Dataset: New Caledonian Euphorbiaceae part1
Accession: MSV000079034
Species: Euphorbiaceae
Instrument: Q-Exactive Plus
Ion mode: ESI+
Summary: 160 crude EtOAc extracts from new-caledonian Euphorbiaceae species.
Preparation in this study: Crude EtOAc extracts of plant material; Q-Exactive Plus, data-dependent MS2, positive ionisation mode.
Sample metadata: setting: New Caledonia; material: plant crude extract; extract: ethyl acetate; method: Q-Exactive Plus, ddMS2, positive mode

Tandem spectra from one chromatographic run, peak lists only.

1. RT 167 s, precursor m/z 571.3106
strong (>30%): 539.2833 540.2869 521.2726
medium (5-30%): 522.2759 114.0914 496.2772
weak (<5%): 541.2905 389.2518

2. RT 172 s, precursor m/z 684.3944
strong (>30%): 652.3668 634.3566
medium (5-30%): 653.3701 635.3585 609.3586

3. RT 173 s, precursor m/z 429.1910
strong (>30%): 365.1378 181.0855 381.1320 343.1168 353.1373 114.0913 358.1406 380.1611 166.0624 371.1488 349.1432
medium (5-30%): 368.1608 411.1795 219.1006 337.1420 328.1283 202.0986 384.1564

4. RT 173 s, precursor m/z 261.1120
strong (>30%): 201.0906 219.1011 189.0906
medium (5-30%): 186.0670 159.0802 202.0940 174.0668 169.0644 141.0696 170.0730 131.0852 175.0749 157.0646 220.1042
weak (<5%): 191.1059 190.0943 231.1014 158.0721

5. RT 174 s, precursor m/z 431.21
strong (>30%): 181.0855 166.0621
medium (5-30%): 195.1011 114.0914 231.1006 207.1010 366.1399 182.0889 382.1345 344.1211
weak (<5%): 180.0778 382.1772 202.0983

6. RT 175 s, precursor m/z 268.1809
strong (>30%): 74.0969 195.0915
medium (5-30%): 268.1806 175.1228

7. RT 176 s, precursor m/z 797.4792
strong (>30%): 765.4518 747.4399
medium (5-30%): 766.4555 748.4445 539.2802

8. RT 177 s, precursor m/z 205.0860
strong (>30%): 145.0647 173.0595 117.0700
medium (5-30%): 155.0602 190.0620 205.0850 115.0542 161.0594 146.0680 84.9600 148.1198

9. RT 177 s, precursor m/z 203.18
strong (>30%): 147.1166 203.1791 119.0856 133.1010 161.1323 95.0858 109.1013
medium (5-30%): 84.9602 121.1013 105.0699 107.0858 55.0549 175.1481 81.0703 69.0703 83.0858 57.0704 148.1199

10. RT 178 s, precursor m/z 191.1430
strong (>30%): 191.1427 109.1013 107.0856 135.0803 173.1320 131.0853 121.1012
medium (5-30%): 133.1010 71.0497 147.1163 105.0699 149.0959 150.9511 149.1321 85.0650 93.0701 95.0494 145.1010

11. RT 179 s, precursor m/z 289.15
strong (>30%): 195.0914
medium (5-30%): 196.0948 289.1522 94.0654

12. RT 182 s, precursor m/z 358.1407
strong (>30%): 137.0596 151.0388
medium (5-30%): 131.0492 150.0674 114.0914 138.0631 203.0703 191.0697 175.0751

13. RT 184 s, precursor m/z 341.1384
strong (>30%): 137.0594 291.1010
medium (5-30%): 271.0956 114.0914 187.0751 263.1057 270.0882 175.0747 189.0905 239.0699 283.0953 276.0777 211.0744 279.1004 231.0803 308.1032 217.0856 323.1275

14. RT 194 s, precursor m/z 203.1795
strong (>30%): 203.1792 147.1167 105.0700 133.1012 119.0856 95.0857 109.1013 64.0235 161.1325
medium (5-30%): 107.0857 84.9600 81.0704 121.1015 69.0702 123.1165 64.0268 135.1164 91.0546

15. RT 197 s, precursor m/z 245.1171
strong (>30%): 171.1166 189.1272 199.1116 161.1323 227.1063 156.0932 217.1222 119.0856 157.1010
medium (5-30%): 143.0854 83.0858 147.1167 163.0389 133.1009 175.1115 175.0754 173.1322 108.0936

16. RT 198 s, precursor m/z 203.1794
strong (>30%): 203.1793 147.1167 133.1011 119.0855 161.1323
medium (5-30%): 95.0858 109.1013 105.0701 121.1013 81.0703 107.0857 69.0705 175.1479 160.1246 145.1012 84.9601 83.0859 135.1167

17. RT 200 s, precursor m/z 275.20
strong (>30%): 275.2000 133.1010 105.0699 147.1165 119.0855 107.0856 91.0545 81.0703 93.0700
medium (5-30%): 145.1008 67.0546 131.0855 95.0856 79.0546 69.0704 55.0548 149.0962 121.1012

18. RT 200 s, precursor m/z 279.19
strong (>30%): 279.1931 149.0230
medium (5-30%): 219.0570 61.0110 57.0705 135.8343
weak (<5%): 62.0191

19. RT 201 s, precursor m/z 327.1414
strong (>30%): 223.0932 327.1393 213.0729
medium (5-30%): 89.0601 127.0362 155.0347 286.3267 61.0223

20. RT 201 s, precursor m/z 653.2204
strong (>30%): 491.1674 293.0764
medium (5-30%): 294.0852 653.2187 295.0932 369.7572 185.0413
weak (<5%): 385.7609 573.2296 158.9597

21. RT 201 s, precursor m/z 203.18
strong (>30%): 203.1791 147.1165 105.0702 119.0856 133.1012
medium (5-30%): 95.0859 84.9601 109.1011 161.1321 107.0858 81.0702 121.1012
weak (<5%): 93.0702 69.0702

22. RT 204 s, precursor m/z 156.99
strong (>30%): 115.9641 125.0024 106.9921 74.9380
medium (5-30%): 97.0078 133.9745 78.9974 126.9553 92.9484 53.9397 110.0713 113.9637 133.9501 72.9377

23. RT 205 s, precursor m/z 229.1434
strong (>30%): 109.1013 67.0547
medium (5-30%): 57.0340 119.0856 83.0858 173.1174 229.1413
weak (<5%): 110.1045

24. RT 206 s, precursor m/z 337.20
strong (>30%): 277.1770 337.1985
medium (5-30%): 114.0915 278.1818

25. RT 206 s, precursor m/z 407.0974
strong (>30%): 165.0544 183.0650
medium (5-30%): 155.0335 137.0231 71.0132 147.0441 197.0810 183.0293 114.0916 165.0179 127.0388 57.0340
weak (<5%): 166.0575 85.0286 119.0493

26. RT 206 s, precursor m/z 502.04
strong (>30%): 372.9999 306.9892 238.9995 465.0111 447.0012
medium (5-30%): 114.0915 324.9992 428.9882 400.9941 343.9968 345.0039 257.0101 307.9927 357.0034 358.9834 236.9837 235.0049 374.0045

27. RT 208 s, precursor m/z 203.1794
strong (>30%): 203.1791 147.1166 95.0858 133.1010 119.0855 109.1012 105.0700 81.0703
medium (5-30%): 107.0857 161.1320 121.1010 93.0701 69.0704 84.9599 123.1166 175.1479 91.0543 67.0547

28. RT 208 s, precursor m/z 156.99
strong (>30%): 115.9641 125.0024 106.9921
medium (5-30%): 74.9380 97.0078 133.9744 78.9974 92.9483 126.9553 53.9397 133.9500
weak (<5%): 72.9376 110.0715 113.9638

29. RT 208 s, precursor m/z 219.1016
strong (>30%): 189.0906 174.0671 219.1010 201.0906
medium (5-30%): 159.0801 131.0853 157.0645 141.0696 186.0671 129.0697 169.0642 175.0747 190.0939 158.0723 191.1062 170.0719

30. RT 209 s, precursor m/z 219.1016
strong (>30%): 189.0907 174.0672 201.0907 219.1011 131.0854
medium (5-30%): 159.0802 190.0941 157.0645 141.0696 129.0697 175.0730 169.0643 186.0671 202.0940 158.0716 81.0702 160.0831 170.0707

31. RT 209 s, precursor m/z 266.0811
strong (>30%): 251.0573 266.0807 252.0606

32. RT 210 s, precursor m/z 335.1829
strong (>30%): 335.1825
medium (5-30%): 275.1605 114.0913
weak (<5%): 149.0953 95.0856

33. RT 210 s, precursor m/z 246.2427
strong (>30%): 246.2422
medium (5-30%): 228.2317 88.0761 106.0864
weak (<5%): 70.0655 102.0912 57.0704 183.9252 202.2160 223.9186 119.0852 222.9307 85.1012 183.9902 62.9575

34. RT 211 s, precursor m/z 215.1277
strong (>30%): 101.0599 111.0441 69.0704 129.0545
medium (5-30%): 64.9472 55.0548 215.1267 83.0495 147.0645 95.0858 159.0802
weak (<5%): 81.0702 136.1465

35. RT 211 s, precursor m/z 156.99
strong (>30%): 115.9641 125.0024 106.9921
medium (5-30%): 74.9380 97.0078 133.9744 126.9553 92.9483 78.9974 133.9500 53.9397 110.0714

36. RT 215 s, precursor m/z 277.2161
strong (>30%): 93.0701 277.2157 81.0704 107.0856 67.0547 79.0546 109.1013 95.0857 135.1167 133.1013 121.1012 69.0704 91.0547 217.1196
medium (5-30%): 105.0700 71.0859 119.0857 149.1319

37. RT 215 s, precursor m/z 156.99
strong (>30%): 115.9641 125.0025 106.9921
medium (5-30%): 74.9380 97.0078 133.9744 92.9483 126.9553 78.9974 53.9397 110.0714 133.9500 72.9376
weak (<5%): 114.9657 113.9635

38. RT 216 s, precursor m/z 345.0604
strong (>30%): 313.0336 330.0363 345.0598
medium (5-30%): 314.0378 315.0134 285.0388 331.0390 329.0286 257.1174
weak (<5%): 301.0342

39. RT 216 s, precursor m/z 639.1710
strong (>30%): 177.0545 361.0700
medium (5-30%): 483.1068 379.0798 501.1149 515.1318 465.0973 455.1134 519.1279 437.0988 445.0901 271.0240 69.0338 543.1229 439.1119 533.1394 505.1123 178.0571

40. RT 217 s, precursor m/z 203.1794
strong (>30%): 203.1790 147.1165 133.1011 95.0858 119.0854
medium (5-30%): 109.1012 161.1321 105.0699 107.0854 84.9600 81.0701 121.1011 145.1008 93.0699 162.9736
weak (<5%): 175.1477 69.0703 148.1201

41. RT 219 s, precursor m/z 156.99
strong (>30%): 115.9640 125.0024 106.9921
medium (5-30%): 74.9380 97.0078 133.9744 92.9484 78.9974 126.9552 53.9397 72.9375 110.0714
weak (<5%): 133.9499

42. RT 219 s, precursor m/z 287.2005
strong (>30%): 147.0801 149.0958 287.1999
medium (5-30%): 95.0859 109.1012 133.1008 173.0959 195.0916 148.0837
weak (<5%): 213.1269 161.0957 159.0798

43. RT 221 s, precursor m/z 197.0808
strong (>30%): 197.0807 179.0701
medium (5-30%): 155.0701 151.0752
weak (<5%): 165.0544 180.0733 123.0804 183.0651

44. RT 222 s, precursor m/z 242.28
strong (>30%): 242.2839
medium (5-30%): 142.1588 186.2214
weak (<5%): 208.8832 64.0388 184.2059 236.8786 231.8996 187.2250 113.9639

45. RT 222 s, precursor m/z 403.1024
strong (>30%): 373.0549
medium (5-30%): 403.1014 388.0782 355.0438 374.0576 387.0711 369.0598
weak (<5%): 370.0669

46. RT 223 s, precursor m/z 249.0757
strong (>30%): 249.0755 231.0648
medium (5-30%): 207.0649 175.0751 226.9541 203.0700
weak (<5%): 203.9380 232.0681 109.0650 157.0645

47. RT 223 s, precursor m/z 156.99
strong (>30%): 115.9642 125.0025 106.9921 74.9380
medium (5-30%): 97.0079 133.9745 92.9484 78.9975 126.9555 53.9398 72.9376 110.0713
weak (<5%): 113.9638 133.9503

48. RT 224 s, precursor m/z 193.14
strong (>30%): 119.0492
medium (5-30%): 120.0524 193.1415 100.0759
weak (<5%): 72.0448

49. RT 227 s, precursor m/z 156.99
strong (>30%): 115.9641 125.0025 106.9921 74.9380
medium (5-30%): 133.9744 97.0078 92.9484 78.9975 126.9554 72.9376
weak (<5%): 113.9637 53.9397

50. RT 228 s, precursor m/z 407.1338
strong (>30%): 357.0962 339.0857
medium (5-30%): 315.0875 287.0903 358.1000 329.1019 319.1158 273.0753 321.0757 340.0904 114.0915
weak (<5%): 343.1157

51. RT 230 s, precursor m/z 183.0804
strong (>30%): 183.0803 155.0854
medium (5-30%): 165.0697 156.0887 153.0698 55.0185
weak (<5%): 166.0730 154.0761 141.0697

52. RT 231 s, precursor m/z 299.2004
strong (>30%): 163.0751 203.1064 123.1169
medium (5-30%): 215.1066 229.1223 135.0802 189.0907 299.1997 177.0908 109.1015 95.0858 55.9350 69.0704 81.0703 243.1380 107.0859 191.1066 97.1016

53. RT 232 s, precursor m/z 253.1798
strong (>30%): 85.0289 95.0859 69.0704 123.0806
medium (5-30%): 179.1069 107.0858 137.0961 109.1015 193.1588 81.0704 109.0651 121.1014 105.0700 159.1169 177.1272 71.0497 93.0702 119.0858

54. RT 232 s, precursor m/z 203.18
strong (>30%): 203.1794 95.0859 147.1168 109.1014 133.1012 175.1117 119.0856
medium (5-30%): 105.0701 107.0857 188.0829 81.0704 161.1323 156.0888 184.0838 121.1013 175.0755 157.1019 174.0674

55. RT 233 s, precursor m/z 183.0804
strong (>30%): 183.0803 155.0853
medium (5-30%): 165.0696 153.0697
weak (<5%): 113.9636 55.0185 156.0888

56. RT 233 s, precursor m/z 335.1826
strong (>30%): 219.0989
medium (5-30%): 159.0776 275.1613 64.9100 177.0884 303.1552 335.1824
weak (<5%): 175.0728

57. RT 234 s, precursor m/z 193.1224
strong (>30%): 133.1011 99.0443 147.1167 105.0701
medium (5-30%): 119.0856 93.0702 175.1114 55.0549 119.0492 193.1222 71.0497 91.0546 175.1476 157.1011 107.0860 95.0859 79.0547 134.1046

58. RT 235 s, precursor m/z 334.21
strong (>30%): 300.2079 267.1739 177.0884 301.2113
medium (5-30%): 268.1769 197.0960 188.1191 285.1846 219.0986 275.1611 259.1670 111.0806 214.1342 173.0961 160.0879 286.1879 163.0751 212.1183

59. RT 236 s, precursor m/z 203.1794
strong (>30%): 203.1794 147.1166 95.0858 119.0856 109.1014 133.1012 107.0858 105.0701
medium (5-30%): 81.0703 161.1321 121.1012 84.9601 175.1477 93.0704 69.0704 123.1170 91.0547 67.0547

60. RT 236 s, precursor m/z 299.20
strong (>30%): 267.1740 197.0959 211.1114 147.0803 239.1427 281.1895 173.0959 199.1114 225.1270 299.2004 213.1272 187.1117 185.0959 241.1581
medium (5-30%): 161.0960 95.0860 111.0806 159.0802
